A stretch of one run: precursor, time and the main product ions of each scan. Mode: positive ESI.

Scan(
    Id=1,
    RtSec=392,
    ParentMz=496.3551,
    mzs=[104.109,125.003,149.066,163.077,184.078,185.081,261.116,493.348,496.356],
    intensities=[0.15,0.09,0.10,0.05,1.00,0.10,0.07,0.05,0.33]
)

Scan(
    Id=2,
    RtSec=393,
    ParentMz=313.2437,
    mzs=[105.036,125.066,149.064,150.067,313.242],
    intensities=[0.31,0.02,1.00,0.07,0.12]
)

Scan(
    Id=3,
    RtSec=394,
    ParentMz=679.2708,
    mzs=[337.114,338.118,339.121,365.147,366.150],
    intensities=[1.00,0.19,0.03,0.60,0.13]
)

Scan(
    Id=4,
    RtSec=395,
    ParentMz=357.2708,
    mzs=[105.037,106.040,163.080,164.084,355.292,357.273],
    intensities=[0.86,0.03,1.00,0.06,0.04,0.66]
)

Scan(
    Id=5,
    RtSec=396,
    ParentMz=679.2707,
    mzs=[337.114,338.118,339.121,365.147,366.150],
    intensities=[1.00,0.19,0.03,0.59,0.13]
)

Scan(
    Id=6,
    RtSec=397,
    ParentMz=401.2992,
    mzs=[105.037,149.065,160.995,163.082,179.009,197.018,215.027,343.153,399.330,401.298],
    intensities=[0.12,0.09,0.04,0.05,0.05,0.08,0.13,0.05,0.04,1.00]
)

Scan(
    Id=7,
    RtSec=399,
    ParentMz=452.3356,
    mzs=[83.053,89.064,105.038,107.070,111.048,145.126,149.066,155.075,157.090,158.099,163.138,173.085,215.022,217.116,255.163,261.137,317.205,318.208,339.235,449.264],
    intensities=[0.08,0.26,0.17,0.08,0.20,0.33,0.10,1.00,0.19,0.08,0.44,0.16,0.09,0.12,0.12,0.12,0.32,0.10,0.12,0.12]
)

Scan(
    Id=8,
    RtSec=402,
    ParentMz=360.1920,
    mzs=[105.037,106.041,163.080,164.083,179.006,197.018,215.029],
    intensities=[0.84,0.06,1.00,0.08,0.02,0.07,0.11]
)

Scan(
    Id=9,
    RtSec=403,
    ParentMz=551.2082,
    mzs=[105.038,149.064,150.068,163.080,193.092,333.105,548.401],
    intensities=[0.10,1.00,0.10,0.04,0.06,0.10,0.02]
)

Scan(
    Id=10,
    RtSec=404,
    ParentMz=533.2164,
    mzs=[105.037,106.040,163.080,164.084,179.007,197.018,215.029,240.100,301.118,313.106,341.081,359.091,362.138,363.141,381.113,399.124,400.127,503.153,504.157,505.157,521.164,522.167],
    intensities=[0.82,0.06,0.93,0.11,0.05,0.09,0.17,0.04,0.35,0.04,0.04,0.05,1.00,0.12,0.13,0.50,0.11,0.88,0.26,0.06,0.35,0.12]
)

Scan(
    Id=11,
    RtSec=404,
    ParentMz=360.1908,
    mzs=[105.037,106.041,160.995,163.080,164.083,179.006,197.018,215.028],
    intensities=[0.89,0.05,0.02,1.00,0.10,0.05,0.08,0.15]
)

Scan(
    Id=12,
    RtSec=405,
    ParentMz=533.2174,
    mzs=[105.037,106.041,149.064,163.081,164.084,179.007,197.018,215.029,240.099,295.094,301.119,359.091,362.139,363.142,381.114,399.124,400.128,503.154,504.158,505.160,521.165,522.166],
    intensities=[0.94,0.08,0.05,1.00,0.12,0.06,0.09,0.17,0.05,0.05,0.36,0.04,0.94,0.13,0.17,0.61,0.14,0.93,0.29,0.06,0.33,0.10]
)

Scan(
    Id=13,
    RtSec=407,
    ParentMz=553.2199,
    mzs=[105.037,106.052,149.063,150.066,151.074,163.078,164.082,193.091,333.104,334.108,362.138,431.182,432.188,503.148,553.222],
    intensities=[0.05,0.01,0.43,0.03,0.01,0.05,0.01,0.03,0.19,0.04,0.01,0.11,0.04,0.01,1.00]
)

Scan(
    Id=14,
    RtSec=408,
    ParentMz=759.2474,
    mzs=[163.080,215.030,313.061,319.059,321.154,365.148,381.114,382.116,399.125,400.128,417.091,418.092,419.089,419.199,421.245,422.246,435.102,436.106,437.101,438.106],
    intensities=[0.10,0.02,0.02,0.03,0.03,0.05,0.09,0.02,0.35,0.06,0.20,0.04,0.06,0.03,0.29,0.03,1.00,0.21,0.31,0.06]
)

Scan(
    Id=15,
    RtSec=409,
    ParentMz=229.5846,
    mzs=[77.042,95.052,105.038,106.041,117.005,160.995,163.081,179.006,180.012,197.019,198.019,199.026,211.034,214.963,215.030,216.034,217.030],
    intensities=[0.08,0.12,0.72,0.04,0.03,0.13,0.04,0.29,0.03,0.63,0.07,0.03,0.02,0.02,1.00,0.06,0.02]
)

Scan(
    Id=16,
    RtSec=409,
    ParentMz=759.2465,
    mzs=[163.081,197.019,215.027,313.061,319.060,321.157,365.148,381.113,399.125,400.128,417.089,418.096,419.087,419.195,421.245,422.248,435.102,436.104,437.100,438.101],
    intensities=[0.09,0.02,0.02,0.04,0.03,0.02,0.05,0.07,0.37,0.07,0.17,0.04,0.04,0.03,0.29,0.03,1.00,0.20,0.37,0.07]
)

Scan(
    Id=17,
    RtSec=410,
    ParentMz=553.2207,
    mzs=[102.068,105.036,149.064,163.083,233.081,293.223,333.104,334.100,362.136,365.156,399.119,431.184,432.185,495.275,551.341,551.656,553.221],
    intensities=[0.02,0.02,0.11,0.05,0.03,0.02,0.18,0.02,0.03,0.02,0.02,0.12,0.03,0.02,0.06,0.02,1.00]
)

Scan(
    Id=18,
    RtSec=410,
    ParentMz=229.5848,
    mzs=[77.043,95.053,105.037,106.048,160.995,163.079,179.007,180.009,184.013,197.018,198.019,215.029,216.034],
    intensities=[0.07,0.08,0.68,0.05,0.11,0.03,0.29,0.03,0.03,0.76,0.05,1.00,0.08]
)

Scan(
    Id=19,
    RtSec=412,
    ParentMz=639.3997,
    mzs=[89.064,133.089,144.081,163.079,166.095,177.117,188.110,210.121,247.214,291.242,337.216,338.220,355.228,356.230,363.190,365.142,407.219,451.247,495.268,637.390,637.720,639.394],
    intensities=[0.04,0.12,0.05,0.02,0.05,0.10,0.04,0.04,0.08,0.04,0.04,0.05,0.04,0.02,0.03,0.05,0.06,0.05,0.05,0.30,0.22,1.00]
)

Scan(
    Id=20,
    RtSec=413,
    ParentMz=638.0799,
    mzs=[89.063,102.072,121.070,124.084,133.092,144.081,165.095,166.096,177.118,188.111,247.215,291.239,319.207,337.214,338.220,355.226,363.189,365.146,407.218,451.244,495.270,636.393],
    intensities=[0.28,0.20,0.26,0.14,0.58,0.30,0.15,0.28,0.35,0.19,0.34,0.21,0.21,1.00,0.17,0.29,0.14,0.31,0.28,0.23,0.14,0.24]
)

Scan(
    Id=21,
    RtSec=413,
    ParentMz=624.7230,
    mzs=[478.005,540.023,558.034,622.048,622.712,623.051,624.717],
    intensities=[0.03,0.10,0.03,1.00,0.04,0.21,0.13]
)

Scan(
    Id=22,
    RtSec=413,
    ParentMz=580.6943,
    mzs=[89.063,117.096,121.068,124.086,131.073,133.090,144.082,147.085,165.096,166.095,177.117,242.290,247.215,291.238,363.190,407.219,451.245,495.271,496.274,578.684,579.020,580.692],
    intensities=[0.11,0.03,0.10,0.05,0.04,0.18,0.10,0.03,0.05,0.06,0.08,0.10,0.10,0.04,0.04,0.08,0.11,0.07,0.03,0.41,0.38,1.00]
)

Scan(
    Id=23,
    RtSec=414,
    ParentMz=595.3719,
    mzs=[87.047,89.063,121.069,124.085,133.090,144.080,166.095,177.118,210.120,221.147,247.213,277.101,291.237,407.214,451.246,452.252,495.277,496.275,592.864,593.359,593.695,595.368],
    intensities=[0.02,0.06,0.06,0.03,0.12,0.09,0.06,0.08,0.02,0.03,0.08,0.02,0.03,0.07,0.07,0.03,0.05,0.03,0.02,0.36,0.30,1.00]
)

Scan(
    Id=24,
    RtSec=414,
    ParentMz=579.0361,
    mzs=[85.105,89.062,121.068,133.090,144.081,147.084,165.095,166.096,177.119,221.145,247.213,291.240,365.147,366.149,407.220,419.239,451.247,495.272,539.302,569.332],
    intensities=[0.17,0.51,0.41,1.00,0.48,0.25,0.21,0.27,0.42,0.34,0.55,0.31,0.30,0.38,0.59,0.18,0.34,0.42,0.22,0.19]
)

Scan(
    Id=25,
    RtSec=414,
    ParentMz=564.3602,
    mzs=[89.063,121.069,133.090,144.080,146.097,149.101,166.097,177.118,188.108,247.213,248.215,291.241,407.217,451.248,495.271,561.417,561.506,562.422,562.508],
    intensities=[0.40,0.26,0.71,0.20,0.14,0.12,0.29,0.34,0.16,0.34,0.15,0.15,0.40,0.34,0.32,1.00,0.83,0.35,0.36]
)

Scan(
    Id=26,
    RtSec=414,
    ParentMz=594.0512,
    mzs=[87.049,89.063,102.071,121.069,133.089,135.085,144.081,147.086,149.101,165.096,166.096,177.118,188.110,247.215,277.106,291.242,363.192,407.217,451.246,452.241,495.269,592.367],
    intensities=[0.22,0.56,0.24,0.64,1.00,0.19,0.50,0.23,0.19,0.27,0.52,0.45,0.21,0.78,0.19,0.28,0.20,0.49,0.62,0.20,0.37,0.28]
)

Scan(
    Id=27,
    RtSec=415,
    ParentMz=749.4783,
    mzs=[89.063,102.071,121.069,124.085,133.090,144.081,147.086,165.096,166.096,177.118,188.110,210.125,221.145,247.214,291.242,407.218,451.247,495.271,746.463,746.970,747.467,749.473],
    intensities=[0.04,0.02,0.03,0.01,0.09,0.04,0.01,0.01,0.03,0.05,0.02,0.02,0.02,0.07,0.05,0.03,0.02,0.02,0.04,0.05,0.03,1.00]
)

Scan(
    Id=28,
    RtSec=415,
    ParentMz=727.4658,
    mzs=[89.063,102.071,121.070,133.090,144.082,147.084,155.105,165.096,166.096,177.117,188.108,210.128,221.145,247.214,291.241,407.218,451.245,495.270,724.452,724.953,725.466,727.460],
    intensities=[0.03,0.01,0.03,0.07,0.04,0.02,0.01,0.01,0.03,0.04,0.02,0.01,0.01,0.05,0.05,0.03,0.02,0.02,0.07,0.05,0.03,1.00]
)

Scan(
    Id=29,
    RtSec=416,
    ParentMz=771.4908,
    mzs=[89.063,121.070,124.086,133.090,144.082,146.100,147.085,165.098,166.096,177.117,188.110,221.147,247.214,291.241,292.246,407.219,451.245,495.274,768.478,768.989,769.499,771.487],
    intensities=[0.03,0.02,0.01,0.08,0.04,0.01,0.01,0.02,0.02,0.04,0.02,0.02,0.06,0.04,0.01,0.03,0.03,0.02,0.05,0.06,0.05,1.00]
)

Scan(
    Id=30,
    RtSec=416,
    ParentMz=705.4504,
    mzs=[133.090,163.080,365.149,366.152,705.445],
    intensities=[0.03,0.02,1.00,0.19,0.29]
)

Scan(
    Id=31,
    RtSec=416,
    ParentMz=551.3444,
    mzs=[89.064,102.073,121.069,133.090,144.082,147.085,166.097,177.118,184.080,247.216,251.088,291.241,363.186,407.221,451.246,452.253,495.273,539.303,549.335,549.670,551.343],
    intensities=[0.09,0.03,0.08,0.13,0.04,0.04,0.03,0.09,0.04,0.09,0.03,0.04,0.03,0.10,0.06,0.03,0.05,0.04,0.62,0.39,1.00]
)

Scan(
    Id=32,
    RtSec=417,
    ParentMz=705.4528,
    mzs=[89.064,133.091,144.083,166.096,177.120,247.215,291.243,365.150,366.154,367.156,451.248,702.442,702.945,705.449],
    intensities=[0.03,0.06,0.03,0.02,0.03,0.04,0.02,1.00,0.19,0.02,0.02,0.05,0.04,0.90]
)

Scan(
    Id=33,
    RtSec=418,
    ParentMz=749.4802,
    mzs=[89.064,121.069,133.092,144.083,146.099,147.087,165.098,166.097,177.119,188.109,221.147,247.215,291.242,292.247,363.194,407.219,451.250,495.279,746.467,746.975,747.469,749.477],
    intensities=[0.03,0.02,0.08,0.04,0.01,0.01,0.02,0.03,0.05,0.02,0.01,0.06,0.03,0.01,0.01,0.02,0.03,0.02,0.07,0.05,0.02,1.00]
)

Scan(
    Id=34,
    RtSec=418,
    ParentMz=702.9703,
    mzs=[87.049,89.064,102.071,121.070,124.086,133.091,144.083,147.085,165.098,166.097,177.118,188.109,210.127,221.146,247.215,248.218,291.244,365.151,366.154,407.222,451.250,495.275],
    intensities=[0.03,0.11,0.03,0.07,0.05,0.25,0.07,0.03,0.04,0.08,0.12,0.04,0.04,0.04,0.17,0.03,0.14,1.00,0.10,0.06,0.06,0.05]
)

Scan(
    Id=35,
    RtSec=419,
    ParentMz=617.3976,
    mzs=[89.064,102.072,121.070,124.086,133.091,144.083,165.098,166.096,177.119,247.215,291.243,407.221,451.250,478.006,495.277,540.027,558.042,614.385,614.884,615.388,615.889,617.393],
    intensities=[0.02,0.01,0.03,0.02,0.05,0.02,0.01,0.02,0.02,0.04,0.02,0.01,0.01,0.02,0.01,0.05,0.01,0.09,0.06,0.03,0.01,1.00]
)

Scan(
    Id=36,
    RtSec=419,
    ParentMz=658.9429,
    mzs=[89.065,102.071,121.069,124.086,131.075,133.090,144.083,147.087,155.104,165.096,166.095,177.119,188.111,210.124,221.146,247.215,248.220,291.243,365.149,407.222,451.249,495.271],
    intensities=[0.39,0.18,0.39,0.14,0.13,1.00,0.39,0.20,0.15,0.18,0.22,0.37,0.25,0.14,0.14,0.95,0.14,0.44,0.19,0.34,0.31,0.25]
)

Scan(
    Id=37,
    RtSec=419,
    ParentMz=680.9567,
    mzs=[89.064,121.069,133.090,144.083,147.086,165.099,166.098,177.118,221.150,247.216,291.244,337.118,338.122,365.150,366.154,367.158,407.223,451.248,495.274],
    intensities=[0.04,0.03,0.11,0.05,0.02,0.03,0.03,0.07,0.02,0.08,0.06,0.42,0.07,1.00,0.22,0.03,0.02,0.04,0.03]
)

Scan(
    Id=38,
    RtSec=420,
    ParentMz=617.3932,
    mzs=[89.063,102.074,121.069,133.091,144.081,165.098,166.098,177.119,247.215,291.241,407.219,451.249,456.002,476.012,478.007,495.272,540.026,558.037,614.382,614.883,615.385,617.392],
    intensities=[0.02,0.01,0.03,0.05,0.02,0.02,0.02,0.03,0.04,0.02,0.02,0.02,0.01,0.02,0.02,0.01,0.06,0.02,0.10,0.07,0.03,1.00]
)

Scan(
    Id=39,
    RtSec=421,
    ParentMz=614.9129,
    mzs=[89.064,102.073,121.070,124.084,133.091,144.082,147.085,149.100,165.096,166.096,177.119,188.110,221.149,232.139,247.215,291.241,292.245,319.236,407.216,451.249,452.249,495.276],
    intensities=[0.28,0.11,0.36,0.10,1.00,0.28,0.14,0.12,0.22,0.16,0.42,0.11,0.09,0.11,0.49,0.33,0.09,0.42,0.25,0.20,0.09,0.21]
)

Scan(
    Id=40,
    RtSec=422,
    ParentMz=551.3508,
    mzs=[85.105,89.064,121.069,133.090,144.082,147.086,149.104,165.098,177.113,209.121,221.143,247.214,291.242,407.219,451.245,495.272,548.339,548.841,549.341,549.668,549.847,551.349],
    intensities=[0.01,0.03,0.03,0.04,0.01,0.01,0.01,0.01,0.01,0.01,0.01,0.03,0.01,0.02,0.02,0.01,0.11,0.08,0.06,0.03,0.01,1.00]
)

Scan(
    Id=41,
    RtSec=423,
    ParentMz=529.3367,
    mzs=[85.104,89.063,102.071,121.068,133.090,144.081,147.085,149.099,166.098,177.118,221.144,233.085,247.211,251.087,407.216,451.242,504.319,526.325,526.826,527.324,527.829,529.335],
    intensities=[0.01,0.04,0.01,0.04,0.04,0.02,0.02,0.01,0.02,0.03,0.01,0.02,0.04,0.01,0.02,0.02,0.01,0.10,0.09,0.06,0.01,1.00]
)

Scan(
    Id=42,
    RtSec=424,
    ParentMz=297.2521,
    mzs=[81.074,91.057,93.075,95.089,107.090,109.103,113.065,121.105,135.122,141.128,151.156,153.134,155.149,169.128,169.163,183.144,184.150,185.153,195.179,215.031,233.231,251.244],
    intensities=[0.10,0.04,0.08,0.32,0.06,0.22,0.06,0.11,0.09,0.06,0.07,0.05,0.11,0.21,0.28,1.00,0.11,0.05,0.05,0.07,0.06,0.15]
)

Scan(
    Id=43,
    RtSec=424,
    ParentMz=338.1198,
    mzs=[105.036,215.029,338.117],
    intensities=[0.34,0.42,1.00]
)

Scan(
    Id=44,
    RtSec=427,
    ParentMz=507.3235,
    mzs=[89.063,121.067,133.089,149.101,177.117,271.157,421.228,435.158,504.308,504.813,505.310],
    intensities=[0.55,0.62,0.62,0.27,0.30,0.23,0.36,0.23,0.95,0.95,1.00]
)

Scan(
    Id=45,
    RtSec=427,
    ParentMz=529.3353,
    mzs=[85.104,89.065,121.069,133.089,165.098,177.119,233.084,247.216,251.096,291.243,333.206,363.188,407.230,504.313,510.316,526.326,526.658,526.827,526.995,527.334,529.333],
    intensities=[0.02,0.03,0.05,0.07,0.02,0.03,0.05,0.06,0.03,0.02,0.02,0.02,0.02,0.02,0.02,0.09,0.08,0.11,0.06,0.10,1.00]
)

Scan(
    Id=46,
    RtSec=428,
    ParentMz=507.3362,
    mzs=[89.064,121.070,133.091,142.064,177.116,200.105,287.154,381.202,421.235,504.314,504.813,505.324,505.816],
    intensities=[0.37,0.48,0.32,0.60,0.37,0.28,0.31,0.29,0.29,0.88,1.00,0.46,0.38]
)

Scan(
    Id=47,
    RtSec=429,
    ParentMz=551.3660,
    mzs=[89.064,117.095,121.068,122.073,133.090,149.060,166.093,177.117,186.096,291.239,337.114,338.120,407.221,408.227,466.278,495.272,548.344,548.845,549.351,551.371],
    intensities=[0.01,0.01,0.02,0.01,0.02,0.01,0.01,0.01,0.01,0.01,0.01,0.01,0.01,0.01,0.01,0.01,0.03,0.02,0.01,1.00]
)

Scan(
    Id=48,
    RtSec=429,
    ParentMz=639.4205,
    mzs=[121.069,133.091,147.084,166.099,221.143,341.212,407.215,636.390,636.903,637.367,637.422,639.421],
    intensities=[0.03,0.04,0.01,0.01,0.01,0.02,0.01,0.03,0.02,0.01,0.02,1.00]
)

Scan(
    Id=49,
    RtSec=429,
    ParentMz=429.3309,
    mzs=[105.038,215.029,285.075,324.339,325.337,369.184,370.188,407.073,429.333],
    intensities=[0.04,0.06,0.03,0.06,0.03,0.10,0.03,0.03,1.00]
)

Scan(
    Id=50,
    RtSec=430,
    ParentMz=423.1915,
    mzs=[162.985,163.083,180.993,301.153,302.151,335.198,353.211,357.246,371.224,419.187,420.293,421.294,423.193],
    intensities=[0.03,0.03,0.05,0.28,0.08,0.03,0.15,0.03,0.18,0.03,0.28,0.14,1.00]
)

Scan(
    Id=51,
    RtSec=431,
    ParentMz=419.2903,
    mzs=[105.037,163.080,301.151,335.196,353.213,357.254,371.222,417.260,419.290],
    intensities=[0.04,0.07,0.05,0.02,0.07,0.02,0.13,0.02,1.00]
)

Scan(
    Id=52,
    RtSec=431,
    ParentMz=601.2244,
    mzs=[89.063,121.068,133.092,149.068,163.079,233.086,234.088,261.117,341.309,365.145,381.013,381.106,382.110,407.070,409.144,421.131,479.185,480.181,598.023,598.398,599.373,601.223],
    intensities=[0.01,0.01,0.01,0.01,0.01,0.20,0.02,0.02,0.01,0.03,0.01,0.21,0.04,0.01,0.01,0.01,0.06,0.02,0.01,0.01,0.02,1.00]
)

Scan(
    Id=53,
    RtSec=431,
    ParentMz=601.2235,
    mzs=[89.065,133.087,144.081,149.062,163.081,177.118,233.085,234.089,261.116,261.230,365.145,381.107,382.110,383.117,407.067,409.136,421.140,479.183,480.186,481.186,599.376,601.222],
    intensities=[0.01,0.01,0.01,0.01,0.01,0.01,0.17,0.02,0.02,0.01,0.02,0.19,0.07,0.01,0.01,0.01,0.01,0.10,0.03,0.01,0.02,1.00]
)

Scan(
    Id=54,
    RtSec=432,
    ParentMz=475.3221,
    mzs=[89.063,133.089,427.329,472.313,472.810,473.258,473.360,475.322],
    intensities=[0.03,0.05,0.03,0.18,0.11,0.03,0.93,1.00]
)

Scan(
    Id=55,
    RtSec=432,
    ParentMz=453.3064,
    mzs=[147.125,177.117,205.053,450.295,450.798,451.303,453.308],
    intensities=[0.04,0.04,0.04,0.22,0.23,0.11,1.00]
)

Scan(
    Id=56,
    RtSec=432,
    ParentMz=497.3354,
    mzs=[89.063,133.090,285.071,433.217,494.325,494.828,495.316,497.335],
    intensities=[0.05,0.02,0.02,0.02,0.12,0.10,0.06,1.00]
)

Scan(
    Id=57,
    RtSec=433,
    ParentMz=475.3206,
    mzs=[105.038,144.086,177.114,251.090,450.297,472.311,472.815,473.360,475.322],
    intensities=[0.04,0.03,0.03,0.03,0.03,0.24,0.13,1.00,0.99]
)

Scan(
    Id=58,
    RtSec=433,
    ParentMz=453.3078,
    mzs=[89.064,133.089,205.054,233.079,251.084,277.102,428.277,450.295,450.799,451.305,453.308],
    intensities=[0.05,0.11,0.05,0.05,0.05,0.06,0.04,0.36,0.34,0.12,1.00]
)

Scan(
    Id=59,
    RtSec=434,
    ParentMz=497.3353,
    mzs=[89.063,102.071,124.087,133.090,177.118,207.059,433.205,494.328,494.830,495.320,497.334],
    intensities=[0.02,0.03,0.03,0.03,0.02,0.03,0.03,0.13,0.06,0.07,1.00]
)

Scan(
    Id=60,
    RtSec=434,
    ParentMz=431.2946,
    mzs=[149.066,197.023,215.030,406.270,407.069,428.286,428.786,429.331,431.293],
    intensities=[0.03,0.03,0.07,0.04,0.03,0.16,0.11,1.00,0.29]
)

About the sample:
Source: Homo sapiens
Acquired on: maXis
Preparation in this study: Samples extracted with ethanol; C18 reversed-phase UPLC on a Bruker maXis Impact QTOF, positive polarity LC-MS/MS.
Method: C18 RP-UPLC maXis Impact positive mode
Clinical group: healthy late preterm infant
Material: skin swab
MassIVE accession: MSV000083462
